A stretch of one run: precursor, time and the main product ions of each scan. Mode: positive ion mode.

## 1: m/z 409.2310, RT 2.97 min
250.1316 999
233.1552 350
215.1411 160
196.1019 169
162.0586 256
147.1185 149
146.0872 257
144.0708 258
136.0809 203
132.1087 180
117.0591 420
99.0486 227
86.1025 310
84.0864 173

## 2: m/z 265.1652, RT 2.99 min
221.0586 47
146.0635 41
121.0881 78
120.0860 999
116.0759 227
110.0767 113
103.0594 138
72.0873 150
70.0722 73

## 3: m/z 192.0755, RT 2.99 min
162.0590 50
148.0416 48
147.0684 43
146.0646 999
135.0494 76
134.0644 44
133.0579 61
128.0555 49
118.0693 140
116.0560 65
107.0542 58
103.0622 41

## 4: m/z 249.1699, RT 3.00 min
203.1636 344
170.0828 340
162.0574 603
161.0637 457
156.0755 340
146.1001 392
146.0645 728
134.0627 388
129.0755 356
128.0557 453
120.0862 922
110.0764 441
86.1040 421
84.0864 999

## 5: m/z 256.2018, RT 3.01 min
239.1867 114
238.1839 999
225.0594 43
221.1765 91
220.1734 668
218.1594 43
122.1010 44
108.0855 70
96.0872 74

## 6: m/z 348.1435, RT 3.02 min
331.1259 93
330.1228 999
329.1150 149
313.0947 91
248.1420 224
244.1116 360
216.1169 121
188.0966 89
176.0743 81
133.0537 83
132.0491 561
105.0622 105
86.1021 96
84.0870 93

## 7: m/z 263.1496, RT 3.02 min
184.1355 60
166.1274 57
161.1372 88
157.0815 57
155.0752 65
130.0678 73
121.0883 69
120.0857 999
116.0763 316
110.0762 88
105.0733 79
103.0584 147
84.0872 57
70.0723 90

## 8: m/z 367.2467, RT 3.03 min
351.2127 183
350.2108 999
348.1328 340
330.1233 250
308.1990 109
304.2059 148
262.1943 308
244.1107 115
180.1264 117
179.1222 971
178.1135 81
137.0750 86
130.0913 136
84.0870 135

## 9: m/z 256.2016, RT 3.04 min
239.1870 109
238.1842 999
221.1770 54
220.1738 626
122.1017 47
108.0847 40
96.0858 67
94.0714 41

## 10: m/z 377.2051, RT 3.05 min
359.1835 54
228.0896 67
219.1091 69
218.1060 999
202.1114 170
200.0961 270
190.1116 73
188.0954 96
170.0846 55
154.0916 84
130.0547 131
117.0596 467
99.0498 128
74.0661 105

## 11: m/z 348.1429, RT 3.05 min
331.1267 130
330.1232 999
329.1146 128
313.1004 51
311.1069 51
248.1438 69
245.1153 58
244.1120 453
216.1173 88
211.0892 63
133.0547 78
132.0495 541
105.0628 125
86.1007 52

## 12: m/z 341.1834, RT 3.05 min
298.1495 80
297.1480 999
251.1414 236
170.1222 153
166.0541 976
148.0449 82
138.0597 439
126.0593 668
124.0443 70
122.0654 286
109.0542 123
108.0496 910
86.1022 208
84.0868 75

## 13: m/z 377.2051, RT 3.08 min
329.1210 153
301.1237 221
218.1058 999
202.1126 290
200.0966 331
154.0908 150
136.0792 210
130.0565 241
120.0855 163
117.0600 456
116.0764 128
110.0771 141
99.0490 339
74.0666 213

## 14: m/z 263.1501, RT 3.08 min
234.1291 84
218.0825 43
190.0524 50
146.0647 45
121.0893 90
120.0853 999
116.0769 255
110.0752 84
107.0547 86
105.0751 43
103.0613 146
72.0860 46
70.0711 65

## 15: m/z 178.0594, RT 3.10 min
160.0447 72
146.0639 291
138.0388 42
136.0430 109
133.0540 45
132.0493 999
130.0701 125
129.0564 69
129.0362 66
128.0543 202
110.0642 86
105.0461 42
104.0527 109

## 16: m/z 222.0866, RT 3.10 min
220.0320 137
202.0206 98
176.0743 94
158.0651 351
148.0806 226
146.0642 271
132.0494 309
131.0730 59
130.0700 999
128.0544 80
120.0861 226

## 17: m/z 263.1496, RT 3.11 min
235.1327 130
234.1282 768
203.0860 143
179.0841 112
150.0600 193
146.0635 145
131.0528 206
121.0883 109
120.0858 999
116.0759 324
113.0756 103
107.0543 96
103.0600 175
84.0863 68

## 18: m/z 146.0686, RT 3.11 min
146.0647 442
129.0513 242
128.0543 999
118.0700 62
117.0625 102
105.0501 72
91.0595 132

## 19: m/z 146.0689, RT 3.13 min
130.0472 52
129.0511 327
128.0544 999
117.0624 81
105.0502 62
91.0600 144

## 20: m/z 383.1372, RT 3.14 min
193.0728 67
192.0696 647
147.0680 103
146.0647 999

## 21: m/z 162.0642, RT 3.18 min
145.0523 73
144.0491 762
134.0651 57
117.0579 73
116.0545 999
89.0441 244

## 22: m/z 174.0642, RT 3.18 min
147.0684 65
146.0647 577
132.0497 305
129.0512 152
128.0541 999
118.0684 98
105.0491 63
104.0541 63
91.0606 62

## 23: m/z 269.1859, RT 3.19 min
191.1481 371
179.1114 643
175.1167 359
173.1362 478
147.1217 537
145.1061 470
135.0851 397
133.1061 999
119.0908 441
109.1061 469
107.0911 572
105.0754 556
95.0910 413
93.0753 414

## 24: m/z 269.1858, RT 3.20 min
179.1114 528
173.1369 366
159.1212 307
149.1367 317
147.1218 426
135.0860 354
133.1060 999
121.1058 295
119.0910 379
109.1061 403
107.0910 488
105.0752 523
95.0914 405
93.0755 298

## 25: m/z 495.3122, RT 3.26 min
479.2736 118
478.2730 425
467.2744 337
466.2717 999
452.2577 314
421.2147 365
350.1778 191
253.0900 115
229.2054 108
225.0952 237
155.1228 376
129.1434 160
112.1174 263
100.0802 142

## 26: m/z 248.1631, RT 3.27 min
226.0987 140
225.0947 999
210.0722 143
182.0757 67
155.1229 532
131.0543 138
120.0618 84
119.0552 80
113.0755 127
112.1172 250
107.0548 117
103.0603 70
91.0598 76
84.0866 116

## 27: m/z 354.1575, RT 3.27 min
293.1320 215
281.1325 308
280.1234 161
275.1216 277
267.1155 166
249.1053 242
225.0901 330
207.0809 145
163.0910 463
159.0938 149
152.0758 922
150.0599 999
134.0638 193
130.0703 613

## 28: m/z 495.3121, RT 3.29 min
479.2752 160
478.2722 445
467.2757 333
466.2720 999
452.2570 317
421.2145 397
350.1786 196
271.1001 115
253.0896 124
225.0947 297
155.1225 446
129.1436 180
112.1171 270
100.0808 151

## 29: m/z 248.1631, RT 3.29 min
226.0974 110
225.0950 999
210.0720 163
182.0755 80
179.0894 97
155.1224 564
131.0544 101
120.0617 97
113.0759 135
112.1170 236
107.0540 108
103.0592 67
91.0596 118
84.0865 170

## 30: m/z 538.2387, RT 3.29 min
459.2693 339
458.2680 999
441.2417 118
310.2160 145
302.0736 109
295.2238 62
294.2212 332
293.1884 99
292.2051 96
278.2002 104
277.1949 275
222.1157 337
207.1220 76
206.1222 403

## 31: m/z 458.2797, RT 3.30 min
441.2407 117
351.0909 102
323.0929 133
294.2207 145
277.1967 131
276.2127 151
236.1290 96
229.1570 76
222.1161 275
207.1257 128
206.1212 999
205.1378 166
173.1341 105
107.0533 98

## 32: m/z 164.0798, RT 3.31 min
146.0648 379
136.0805 131
128.0535 63
123.0685 83
122.0651 999
119.0539 151
118.0700 521
117.0620 148
116.0542 87
105.0507 109
104.0547 338
95.0548 58
94.0706 385
91.0598 326

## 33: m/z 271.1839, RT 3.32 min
206.1229 134
191.0745 450
165.0952 310
163.0804 164
155.1233 527
151.0774 99
150.0720 638
135.0480 138
121.0684 111
113.0744 118
112.1172 352
108.0570 93
107.0544 999
84.0863 219

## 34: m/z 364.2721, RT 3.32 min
280.0725 206
256.0720 165
220.1363 173
206.1227 265
199.1862 204
198.2001 161
164.0733 334
162.0603 155
147.0487 167
128.1119 999
127.1287 208
110.0764 139
107.0536 172
72.0874 208

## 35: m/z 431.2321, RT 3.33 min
429.2467 70
243.1399 49
229.1588 54
178.0617 124
177.0586 999
164.0755 179
150.0660 61
149.0650 331
145.0330 280
137.0647 49
133.0913 87
89.0639 115
86.1020 81
84.0854 66

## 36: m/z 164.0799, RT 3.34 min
146.0646 342
136.0800 126
134.0650 55
128.0537 61
123.0680 61
122.0648 999
119.0537 148
118.0699 516
117.0626 159
116.0549 70
105.0497 94
104.0548 347
94.0705 409
91.0600 382

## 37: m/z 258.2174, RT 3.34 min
241.2028 113
240.1995 999
223.1912 41
222.1889 373

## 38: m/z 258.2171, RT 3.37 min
241.2018 107
240.1998 999
223.1909 46
222.1892 401
95.0912 60
81.0754 54

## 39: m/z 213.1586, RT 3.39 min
149.1378 41
136.1255 77
135.1217 999
133.1059 121
107.0909 192
105.0492 60
97.0701 59
93.0753 315
91.0597 109
83.0551 47
81.0757 50
79.0602 176

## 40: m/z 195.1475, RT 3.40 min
136.1264 66
135.1216 999
133.1049 115
107.0907 197
105.0733 75
105.0499 93
93.0750 290
91.0597 80
81.0750 62
79.0603 126

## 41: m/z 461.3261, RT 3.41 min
213.1525 58
196.1465 42
195.1424 294
177.1323 136
149.1368 64
139.0797 45
136.1248 118
135.1214 999
133.1053 72

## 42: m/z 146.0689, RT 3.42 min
129.0509 249
128.0543 999
105.0498 43

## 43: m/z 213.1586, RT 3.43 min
149.1380 63
136.1250 68
135.1216 999
133.1057 167
107.0907 169
105.0733 51
105.0508 48
95.0556 45
93.0755 313
91.0597 94
83.0546 41
81.0762 52
79.0606 177

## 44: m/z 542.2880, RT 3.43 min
458.2317 571
331.1900 497
313.1796 905
295.1688 902
293.1533 413
279.1734 812
279.1390 427
269.1524 320
265.1582 999
251.1429 385
236.1173 366
218.1066 593
200.0958 479
187.1485 600

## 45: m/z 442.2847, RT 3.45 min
425.2463 84
294.2211 99
277.1952 159
276.2106 118
223.1484 42
220.1370 74
207.1253 139
206.1217 999
205.1378 173
149.0647 47
107.0542 116
72.0871 49

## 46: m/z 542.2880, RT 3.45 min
458.2307 554
331.1891 390
313.1795 879
295.1693 725
293.1523 390
279.1737 823
279.1387 392
269.1534 321
265.1580 999
251.1435 352
236.1166 396
218.1060 616
200.0961 481
187.1482 552

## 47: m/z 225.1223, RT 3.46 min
164.0634 115
163.0629 999
162.0613 371
145.0532 255
137.1013 296
135.0679 129
134.0641 125
133.1049 137
119.0905 559
117.0732 77
116.0537 82
107.0543 90
105.0753 112
91.0595 225

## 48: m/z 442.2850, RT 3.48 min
425.2470 72
357.0997 53
294.2214 91
277.1959 155
276.2100 114
223.1475 43
220.1372 77
207.1251 133
206.1216 999
205.1380 179
149.0647 54
107.0543 117
72.0872 47

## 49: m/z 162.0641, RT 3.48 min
145.0527 48
144.0491 444
134.0641 117
120.0498 118
117.0583 104
116.0545 999
92.0556 56
89.0441 419

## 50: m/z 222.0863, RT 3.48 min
163.0633 69
162.0596 999
148.0439 63
144.0493 170
134.0647 126
116.0547 80
107.0542 47

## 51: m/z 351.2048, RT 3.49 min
306.2582 74
305.1887 68
207.0680 68
193.1095 165
192.1063 791
150.0602 74
147.1040 97
146.1004 999
129.1053 65
123.0497 90
121.1051 65
120.0829 65
119.0777 74
105.0751 80

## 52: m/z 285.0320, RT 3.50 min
157.0193 49
156.0162 936
130.0223 96
110.0658 89
108.0495 999
93.0586 44
92.0546 589

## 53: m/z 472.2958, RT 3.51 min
455.2571 210
324.2307 121
307.2051 183
306.2208 152
294.2215 137
277.1956 157
276.2115 138
237.1349 158
236.1320 848
235.1475 159
207.1239 183
206.1217 999
205.1368 166
137.0638 214

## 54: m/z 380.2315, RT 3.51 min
188.1518 95
187.1484 999
143.1244 64
142.1271 144
120.0862 63
101.0759 81
86.1021 178

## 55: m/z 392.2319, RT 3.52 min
319.1742 188
227.1427 48
200.1521 135
199.1482 999
181.1379 79
171.1537 317
166.0906 71
155.1227 166
142.1276 54
120.0856 151
99.1051 58
98.1017 734
88.0813 91
86.1017 130

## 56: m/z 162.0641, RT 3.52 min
144.0501 356
143.0789 116
142.0682 77
134.0664 104
130.0687 91
120.0507 129
116.0539 999
93.0630 91
91.0610 151
89.0428 516

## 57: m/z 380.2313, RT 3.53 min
188.1518 102
187.1485 999
143.1237 74
142.1276 196
120.0861 67
101.0763 106
86.1021 229
74.0660 54

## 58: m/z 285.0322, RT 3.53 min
156.0161 918
130.0216 111
120.0603 47
110.0650 87
109.0527 49
108.0496 999
92.0550 661

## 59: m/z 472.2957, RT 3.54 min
455.2544 151
324.2310 106
307.2035 117
294.2203 146
277.1946 172
276.2112 95
237.1335 131
236.1321 751
235.1494 143
207.1255 133
206.1211 999
205.1366 116
137.0638 210
110.0779 91

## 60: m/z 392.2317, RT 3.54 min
320.1780 143
319.1761 939
235.1241 102
200.1516 145
199.1479 999
171.1537 477
156.0838 90
155.1214 264
120.0856 418
116.0754 104
98.1017 685
88.0811 93
86.1028 280
84.0857 96

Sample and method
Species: Mus musculus
Instrument: impact
Preparation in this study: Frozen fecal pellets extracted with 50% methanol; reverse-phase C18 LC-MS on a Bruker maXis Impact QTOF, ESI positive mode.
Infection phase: post
Treatment: Trypanosoma cruzi infection (CL+Luc)
Extract: 50% methanol
Material: feces
Health: Chagas disease (infected)
Time: day 64 post-infection
Method: LC-MS C18 positive ESI, maXis Impact
Latitude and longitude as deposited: 32.84 N, 117.26 W
